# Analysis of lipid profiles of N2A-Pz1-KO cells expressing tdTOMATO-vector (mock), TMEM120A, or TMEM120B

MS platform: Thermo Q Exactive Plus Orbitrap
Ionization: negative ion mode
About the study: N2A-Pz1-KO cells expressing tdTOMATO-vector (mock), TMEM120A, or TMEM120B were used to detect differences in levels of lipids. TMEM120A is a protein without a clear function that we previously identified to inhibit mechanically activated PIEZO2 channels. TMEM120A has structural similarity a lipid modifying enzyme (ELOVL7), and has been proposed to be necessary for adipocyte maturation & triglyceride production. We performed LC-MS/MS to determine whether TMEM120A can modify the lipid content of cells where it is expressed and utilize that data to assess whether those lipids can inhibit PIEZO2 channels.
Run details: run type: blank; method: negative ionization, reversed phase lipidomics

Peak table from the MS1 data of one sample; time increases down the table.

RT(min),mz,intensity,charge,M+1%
18.64,529.259,1.7e4,-,-
18.65,342.091,6.3e4,-,-
18.65,318.974,2.9e4,-,-
18.65,426.889,2.6e4,-,-
18.65,407.007,2.5e4,-,-
18.65,529.962,2.1e4,-,-
18.65,295.228,2.0e4,-,-
18.65,402.991,1.8e4,-,-
18.66,320.947,3.9e4,-,-
18.66,346.883,2.2e4,-,-
18.66,314.060,1.9e4,-,-
18.66,257.004,1.9e4,-,-
18.66,200.961,1.9e4,-,-
18.66,403.000,1.9e4,-,-
18.67,313.078,2.2e4,-,-
18.67,433.045,1.9e4,-,-
18.67,371.905,1.9e4,-,-
18.68,469.203,2.5e4,-,-
18.68,370.033,2.1e4,-,-
18.68,322.981,1.9e4,-,-
18.68,225.186,1.8e4,-,-
18.68,342.128,1.8e4,-,-
18.69,365.236,2.5e4,-,-
18.69,257.947,2.0e4,-,-
18.70,484.953,2.2e4,-,-
18.71,512.949,2.4e4,-,-
18.71,483.151,1.8e4,-,-
18.71,250.145,7.7e4,-,-
18.71,301.010,2.7e4,-,-
18.71,425.276,1.8e4,-,-
18.71,426.000,1.8e4,-,-
18.72,489.898,2.2e4,-,-
18.72,369.301,2.0e4,-,-
18.72,449.956,1.8e4,-,-
18.73,508.997,2.4e4,-,-
18.73,453.019,1.9e4,-,-
18.73,213.113,1.9e4,-,-
18.74,397.332,2.4e4,-,-
18.75,235.040,2.0e4,-,-
18.75,343.176,1.9e4,-,-
18.75,259.909,1.7e4,-,-
18.76,400.255,2.5e4,-,-
18.76,581.364,1.8e4,-,-
18.77,510.289,2.0e4,-,-
18.77,405.924,1.9e4,-,-
18.77,244.953,1.9e4,-,-
18.77,200.859,1.9e4,-,-
18.77,383.175,1.7e4,-,-
18.77,313.191,1.7e4,-,-
18.77,293.982,1.9e4,-,-
18.77,439.379,1.8e4,-,-
18.77,387.004,1.7e4,-,-
18.78,307.027,1.8e4,-,-
18.79,235.979,1.8e4,-,-
18.80,432.990,2.7e4,-,-
18.80,319.864,1.9e4,-,-
18.81,373.275,2.6e4,-,-
18.81,239.202,2.4e4,-,-
18.81,258.901,2.1e4,-,-
18.82,398.982,2.2e4,-,-
18.82,286.202,1.8e4,-,-
18.83,675.065,2.2e4,-,-
18.83,455.994,2.2e4,-,-
18.83,418.325,2.2e4,-,-
18.83,369.301,2.1e4,-,-
18.83,303.972,1.9e4,-,-
18.83,321.924,1.9e4,-,-
18.83,233.043,1.8e4,-,-
18.84,493.866,2.5e4,-,-
18.84,242.980,1.8e4,-,-
18.84,470.032,2.4e4,-,-
18.85,239.129,7.1e4,-,-
18.85,239.095,5.0e4,-,-
18.85,596.035,2.6e4,-,-
18.85,301.010,2.3e4,-,-
18.85,498.170,2.2e4,-,-
18.85,394.976,1.7e4,-,-
18.88,327.254,2.3e4,-,-
18.88,263.950,2.1e4,-,-
18.88,539.504,1.9e4,-,-
18.88,343.176,1.7e4,-,-
18.88,489.987,1.7e4,-,-
18.89,491.070,2.7e4,-,-
18.89,368.006,1.9e4,-,-
18.89,426.889,1.9e4,-,-
18.89,464.850,1.8e4,-,-
18.89,316.059,1.7e4,-,-
18.90,279.127,1.9e4,-,-
18.90,529.259,1.9e4,-,-
18.90,257.004,1.9e4,-,-
18.90,299.149,1.8e4,-,-
18.90,373.992,1.8e4,-,-
18.91,409.166,3.3e4,-,-
18.91,341.129,1.8e4,-,-
18.92,253.145,2.9e4,-,-
18.92,253.106,2.3e4,-,-
18.92,625.918,2.0e4,-,-
18.92,225.024,2.0e4,-,-
18.92,236.947,1.9e4,-,-
18.92,298.247,1.8e4,-,-
